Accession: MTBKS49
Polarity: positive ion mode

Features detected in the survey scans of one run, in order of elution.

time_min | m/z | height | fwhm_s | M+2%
14.14 | 488.227 | 4.1e1 | 10 | -
14.14 | 343.231 | 4.0e1 | 2 | -
14.14 | 181.124 | 3.9e1 | 6 | -
14.15 | 264.241 | 5.8e1 | 7 | -
14.15 | 899.543 | 5.4e1 | 9 | -
14.15 | 726.506 | 4.2e1 | 4 | -
14.16 | 953.459 | 1.9e2 | 25 | 66
14.16 | 635.428 | 7.7e1 | 14 | -
14.16 | 399.257 | 5.7e1 | 4 | -
14.16 | 761.497 | 4.8e1 | 12 | -
14.16 | 605.384 | 4.2e1 | 4 | -
14.16 | 391.284 | 4.1e1 | 12 | -
14.16 | 581.410 | 1.6e2 | 12 | -
14.16 | 487.225 | 1.4e2 | 14 | -
14.16 | 573.405 | 1.1e2 | 9 | -
14.16 | 665.413 | 7.1e1 | 6 | 35
14.16 | 435.288 | 5.5e1 | 5 | -
14.16 | 991.575 | 5.5e1 | 12 | -
14.16 | 313.275 | 5.1e1 | 9 | -
14.16 | 513.248 | 4.9e1 | 6 | -
14.16 | 381.246 | 4.6e1 | 4 | -
14.16 | 315.196 | 4.5e1 | 5 | -
14.16 | 587.415 | 4.1e1 | 9 | -
14.17 | 242.957 | 1.8e2 | 41 | -
14.17 | 571.480 | 8.3e1 | 7 | -
14.17 | 743.486 | 7.3e1 | 11 | -
14.17 | 245.228 | 5.6e1 | 5 | -
14.17 | 467.288 | 4.8e1 | 10 | -
14.18 | 631.406 | 1.6e2 | 19 | -
14.18 | 649.415 | 1.1e2 | 17 | -
14.18 | 583.422 | 8.4e1 | 6 | -
14.18 | 619.425 | 7.6e1 | 14 | -
14.18 | 666.411 | 4.1e1 | 4 | -
14.18 | 745.466 | 3.9e1 | 8 | -
14.19 | 597.491 | 1.6e2 | 16 | -
14.19 | 506.193 | 1.5e2 | 36 | -
14.19 | 317.212 | 1.1e2 | 12 | -
14.19 | 672.429 | 1.1e2 | 11 | -
14.19 | 597.397 | 9.8e1 | 9 | -
14.19 | 796.537 | 7.8e1 | 4 | -
14.19 | 451.286 | 7.1e1 | 5 | -
14.19 | 613.398 | 5.2e1 | 7 | -
14.19 | 140.994 | 3.9e1 | 5 | -
14.20 | 618.430 | 1.9e2 | 12 | -
14.20 | 707.466 | 6.8e1 | 5 | -
14.20 | 181.121 | 4.6e1 | 12 | -
14.20 | 299.201 | 4.4e1 | 12 | -
14.20 | 395.257 | 4.2e1 | 9 | -
14.21 | 663.423 | 6.3e1 | 5 | -
14.21 | 365.251 | 5.8e1 | 10 | -
14.21 | 574.410 | 5.7e1 | 8 | -
14.21 | 291.198 | 5.1e1 | 5 | -
14.21 | 477.222 | 4.1e1 | 19 | -
14.21 | 645.405 | 4.0e1 | 5 | -
14.21 | 343.226 | 3.9e1 | 6 | -
14.22 | 801.488 | 2.0e2 | 18 | 25
14.22 | 383.259 | 1.3e2 | 12 | -
14.22 | 632.412 | 1.1e2 | 13 | -
14.22 | 494.329 | 1.1e2 | 34 | -
14.22 | 355.285 | 8.8e1 | 20 | -
14.22 | 501.358 | 7.1e1 | 13 | -
14.22 | 177.056 | 6.8e1 | 91 | -
14.22 | 433.268 | 6.6e1 | 56 | -
14.22 | 732.575 | 3.9e1 | 6 | -
14.22 | 501.364 | 6.9e1 | 11 | -
14.22 | 899.532 | 6.5e1 | 6 | -
14.22 | 647.403 | 5.3e1 | 12 | -
14.23 | 796.528 | 8.3e1 | 3 | -
14.23 | 244.954 | 7.4e1 | 28 | -
14.24 | 264.241 | 5.1e1 | 13 | -
14.24 | 660.436 | 4.6e1 | 3 | -
14.24 | 343.229 | 4.4e1 | 8 | -
14.24 | 469.291 | 3.9e1 | 7 | -
14.25 | 607.108 | 6.9e1 | 4 | -
14.26 | 432.262 | 2.0e2 | 59 | -
14.26 | 665.401 | 4.3e1 | 4 | -
14.27 | 707.475 | 6.8e1 | 6 | -
14.27 | 663.394 | 5.3e1 | 6 | -
14.27 | 879.529 | 6.4e1 | 11 | -
14.27 | 705.441 | 5.6e1 | 5 | -
14.27 | 737.490 | 3.9e1 | 4 | -
14.28 | 313.279 | 5.2e1 | 7 | -
14.29 | 488.234 | 3.9e1 | 6 | -
14.30 | 899.548 | 5.7e1 | 6 | -
14.30 | 710.485 | 5.7e1 | 21 | -
14.30 | 382.247 | 4.1e1 | 6 | -
14.31 | 796.519 | 5.0e1 | 7 | -
14.32 | 956.457 | 4.3e1 | 12 | -
14.32 | 898.537 | 1.3e2 | 5 | -
14.32 | 585.219 | 6.4e1 | 5 | -
14.32 | 650.429 | 4.1e1 | 7 | -
14.33 | 245.228 | 5.4e1 | 16 | -
14.33 | 663.427 | 4.5e1 | 5 | -
14.34 | 703.286 | 4.6e1 | 6 | -
14.35 | 451.286 | 5.2e1 | 5 | -
14.35 | 738.510 | 3.9e1 | 9 | -
14.36 | 328.272 | 4.5e1 | 9 | -
14.37 | 726.495 | 5.4e1 | 12 | -
14.37 | 732.574 | 4.1e1 | 10 | -
14.38 | 898.540 | 1.3e2 | 10 | -
14.38 | 1053.388 | 4.3e1 | 16 | -
14.38 | 737.483 | 4.1e1 | 8 | -
14.38 | 801.503 | 7.4e1 | 6 | -
14.38 | 689.290 | 4.8e1 | 22 | -
14.39 | 687.299 | 7.7e1 | 20 | -
14.39 | 638.279 | 6.7e1 | 6 | -
14.40 | 671.303 | 1.4e2 | 5 | -
14.40 | 149.025 | 6.9e1 | 73 | -
14.40 | 508.192 | 5.7e1 | 5 | -
14.40 | 391.295 | 5.3e1 | 10 | -
14.41 | 671.295 | 1.6e2 | 11 | -
14.41 | 487.227 | 1.3e2 | 8 | -
14.41 | 657.292 | 1.3e2 | 15 | -
14.42 | 597.485 | 1.6e2 | 10 | -
14.42 | 585.218 | 5.0e1 | 8 | -
14.43 | 710.491 | 6.1e1 | 8 | -
14.44 | 736.489 | 6.6e1 | 11 | -
14.44 | 669.296 | 5.4e1 | 7 | -
14.44 | 705.455 | 5.1e1 | 14 | -
14.44 | 606.120 | 4.7e1 | 61 | -
14.44 | 717.434 | 4.4e1 | 10 | -
14.44 | 758.475 | 4.7e1 | 5 | -
14.45 | 598.491 | 8.2e1 | 26 | -
14.45 | 480.311 | 7.8e1 | 17 | -
14.45 | 269.178 | 6.7e1 | 11 | -
14.45 | 328.268 | 4.1e1 | 6 | -
14.46 | 487.226 | 1.4e2 | 9 | -
14.46 | 638.449 | 6.9e1 | 8 | -
14.46 | 229.147 | 4.5e1 | 9 | -
14.46 | 741.471 | 4.4e1 | 4 | -
14.47 | 339.281 | 7.3e1 | 11 | -
14.47 | 269.174 | 5.8e1 | 7 | -
14.48 | 703.283 | 6.6e1 | 6 | -
14.48 | 899.529 | 6.0e1 | 7 | -
14.48 | 673.302 | 4.8e1 | 6 | -
14.48 | 509.186 | 4.2e1 | 12 | -
14.49 | 703.294 | 5.9e1 | 9 | -
14.49 | 632.402 | 5.5e1 | 6 | -
14.49 | 879.528 | 4.8e1 | 7 | -
14.49 | 688.302 | 4.0e1 | 17 | -
14.52 | 801.497 | 9.8e1 | 4 | -
14.52 | 826.539 | 4.1e1 | 4 | -
14.53 | 670.300 | 6.0e1 | 10 | -
14.53 | 743.485 | 4.9e1 | 6 | -
14.53 | 533.341 | 4.8e1 | 5 | -
14.53 | 809.542 | 4.1e1 | 6 | -
14.53 | 683.445 | 4.1e1 | 5 | -
14.53 | 509.192 | 4.0e1 | 9 | -
14.54 | 639.286 | 1.7e2 | 20 | -
14.54 | 597.491 | 1.6e2 | 9 | -
14.54 | 794.520 | 8.8e1 | 9 | -
14.54 | 638.437 | 7.0e1 | 4 | -
14.54 | 339.285 | 6.7e1 | 7 | -
14.54 | 245.230 | 3.9e1 | 4 | -
14.55 | 800.482 | 1.2e2 | 4 | -
14.55 | 636.266 | 8.2e1 | 11 | -
14.55 | 815.447 | 6.0e1 | 9 | -
14.55 | 817.469 | 8.3e1 | 5 | -
14.55 | 572.470 | 5.0e1 | 12 | -
14.55 | 673.286 | 3.9e1 | 10 | -
14.56 | 597.406 | 1.1e2 | 5 | -
14.56 | 659.268 | 8.5e1 | 6 | -
14.56 | 899.552 | 4.3e1 | 4 | -
14.57 | 583.421 | 1.0e2 | 4 | -
14.57 | 632.410 | 6.9e1 | 25 | -
14.57 | 826.529 | 4.9e1 | 4 | -
14.57 | 625.449 | 4.6e1 | 13 | -
14.57 | 818.500 | 4.2e1 | 6 | -
14.58 | 601.427 | 1.6e2 | 10 | -
14.58 | 618.425 | 1.2e2 | 4 | -
14.58 | 584.428 | 6.4e1 | 11 | -
14.58 | 383.258 | 4.6e1 | 6 | -
14.58 | 585.226 | 4.6e1 | 8 | -
14.58 | 829.498 | 4.5e1 | 4 | -
14.58 | 650.431 | 4.2e1 | 5 | -
14.59 | 639.426 | 5.7e1 | 5 | -
14.59 | 791.370 | 5.2e1 | 4 | -
14.60 | 649.416 | 8.0e1 | 26 | -
14.60 | 687.287 | 5.4e1 | 6 | -
14.60 | 816.449 | 3.9e1 | 5 | -
14.60 | 801.482 | 1.2e2 | 17 | -
14.60 | 742.302 | 5.2e1 | 7 | -
14.60 | 451.283 | 4.8e1 | 7 | -
14.60 | 508.191 | 4.6e1 | 12 | -
14.61 | 790.353 | 9.7e1 | 6 | -
14.61 | 659.279 | 7.3e1 | 8 | -
14.61 | 656.432 | 6.8e1 | 7 | -
14.61 | 619.421 | 6.1e1 | 3 | -
14.61 | 879.527 | 6.1e1 | 4 | -
14.61 | 899.538 | 4.8e1 | 5 | -
14.62 | 784.487 | 1.1e2 | 10 | -
14.62 | 817.485 | 6.9e1 | 19 | -
14.62 | 573.492 | 6.7e1 | 25 | -
14.62 | 796.524 | 5.0e1 | 17 | -
14.62 | 737.487 | 4.8e1 | 7 | -
14.63 | 723.458 | 5.1e1 | 11 | -
14.63 | 625.442 | 4.3e1 | 4 | -
14.63 | 315.194 | 3.9e1 | 8 | -
14.64 | 829.517 | 4.8e1 | 8 | -
14.65 | 381.241 | 6.5e1 | 6 | -
